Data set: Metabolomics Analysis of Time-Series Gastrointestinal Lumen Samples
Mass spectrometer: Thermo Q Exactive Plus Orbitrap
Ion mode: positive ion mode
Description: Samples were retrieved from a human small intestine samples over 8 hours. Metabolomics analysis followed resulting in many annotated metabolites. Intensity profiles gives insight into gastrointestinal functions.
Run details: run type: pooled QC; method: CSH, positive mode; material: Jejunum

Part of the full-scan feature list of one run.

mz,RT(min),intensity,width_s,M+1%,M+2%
499.3221,0.48,1.1e6,2,-,-
383.2920,0.48,5.9e5,2,-,-
520.3318,0.48,5.5e5,2,-,-
129.3306,0.48,5.4e5,2,-,-
236.1687,0.48,5.1e5,3,-,-
149.1331,0.48,4.8e5,2,-,-
467.2838,0.48,4.2e5,2,-,-
318.1925,0.48,4.2e5,3,-,-
538.2541,0.48,3.6e5,2,-,-
584.3456,0.48,3.6e5,2,-,-
366.2502,0.48,3.6e5,3,-,-
129.3337,0.48,3.4e5,1,-,-
288.2184,0.48,3.2e5,3,-,-
328.1404,0.48,3.1e5,5,-,-
567.3473,0.48,2.9e5,2,-,-
312.2182,0.48,2.7e5,2,-,-
211.1340,0.48,2.5e5,3,-,-
195.1388,0.48,2.4e5,1,-,-
225.1492,0.48,2.4e5,4,-,-
376.2346,0.48,2.0e5,3,-,-
262.1661,0.48,1.9e5,3,-,-
120.5715,0.48,1.9e5,2,-,-
171.1021,0.48,1.8e5,3,-,-
322.1874,0.48,1.5e5,2,-,-
369.2767,0.48,1.5e5,2,-,-
200.1653,0.49,1.0e6,2,-,-
354.2138,0.49,7.7e5,2,-,-
544.2701,0.49,7.5e5,2,21,-
149.0603,0.49,6.9e5,2,-,-
333.1457,0.49,6.6e5,3,-,-
556.3322,0.49,4.6e5,2,-,-
590.4227,0.49,3.7e5,2,-,-
1043.5691,0.49,3.2e5,2,-,-
365.1507,0.49,2.9e5,2,-,-
318.2289,0.49,2.8e5,2,-,-
245.2235,0.49,2.7e5,2,-,-
346.2239,0.49,2.7e5,2,-,-
651.3638,0.49,2.7e5,1,-,-
274.1448,0.49,2.4e5,3,-,-
332.2445,0.49,2.2e5,3,-,-
478.3015,0.49,2.1e5,2,-,-
186.2223,0.49,2.0e5,2,-,-
304.2132,0.49,1.9e5,3,-,-
359.1698,0.49,1.9e5,2,-,-
348.2396,0.49,1.8e5,2,-,-
360.2395,0.49,1.4e5,2,-,-
347.1615,0.49,1.0e6,2,-,-
315.1350,0.49,9.7e5,2,-,-
311.1477,0.49,5.7e5,2,-,-
320.2081,0.49,4.9e5,2,-,-
125.0740,0.49,3.8e5,2,-,-
437.3003,0.49,2.7e5,2,-,-
125.0769,0.49,2.3e5,2,-,-
281.1760,0.49,2.1e5,3,-,-
1059.5355,0.49,2.1e5,2,-,-
346.2601,0.49,1.8e5,2,-,-
177.1280,0.49,1.5e5,2,-,-
258.0987,0.49,1.5e5,2,-,-
292.1765,0.49,1.4e5,3,-,-
288.2293,0.50,1.1e6,2,-,-
331.2969,0.50,9.1e5,2,-,-
345.3125,0.50,8.7e5,1,-,-
245.1758,0.50,8.2e5,2,-,-
558.3485,0.50,7.8e5,2,-,-
227.1650,0.50,7.5e5,2,-,-
495.3810,0.50,6.8e5,2,-,-
138.1282,0.50,5.9e5,2,-,-
173.1331,0.50,5.6e5,2,-,-
338.2336,0.50,5.4e5,2,-,-
282.1477,0.50,5.2e5,1,-,-
988.6012,0.50,4.8e5,1,-,-
317.2812,0.50,4.3e5,2,-,-
190.1597,0.50,4.3e5,1,-,-
124.1125,0.50,4.1e5,2,-,-
603.4060,0.50,3.7e5,2,-,-
309.2282,0.50,3.6e5,2,-,-
214.1505,0.50,3.4e5,5,-,-
252.2181,0.50,3.4e5,2,-,-
362.2187,0.50,2.9e5,2,-,-
420.2970,0.50,2.8e5,2,-,-
350.2553,0.50,2.7e5,4,-,-
191.1437,0.50,2.6e5,2,-,-
316.2131,0.50,2.4e5,3,-,-
481.3295,0.50,1.9e5,2,-,-
420.2611,0.50,1.5e5,4,-,-
522.3259,0.51,8.8e5,2,-,-
224.1865,0.51,8.6e5,2,-,-
540.3376,0.51,6.9e5,2,-,-
402.2866,0.51,5.5e5,2,-,-
1009.5821,0.51,5.1e5,1,-,-
504.3166,0.51,5.0e5,1,-,-
356.2443,0.51,4.9e5,2,-,-
269.1759,0.51,4.6e5,3,-,-
123.0809,0.51,3.1e5,5,-,-
286.2386,0.51,3.0e5,1,-,-
613.3045,0.51,2.9e5,1,-,-
337.2535,0.51,8.1e5,2,-,-
171.1498,0.51,7.3e5,3,-,-
242.1550,0.51,6.0e5,2,-,-
553.4232,0.51,5.8e5,2,-,-
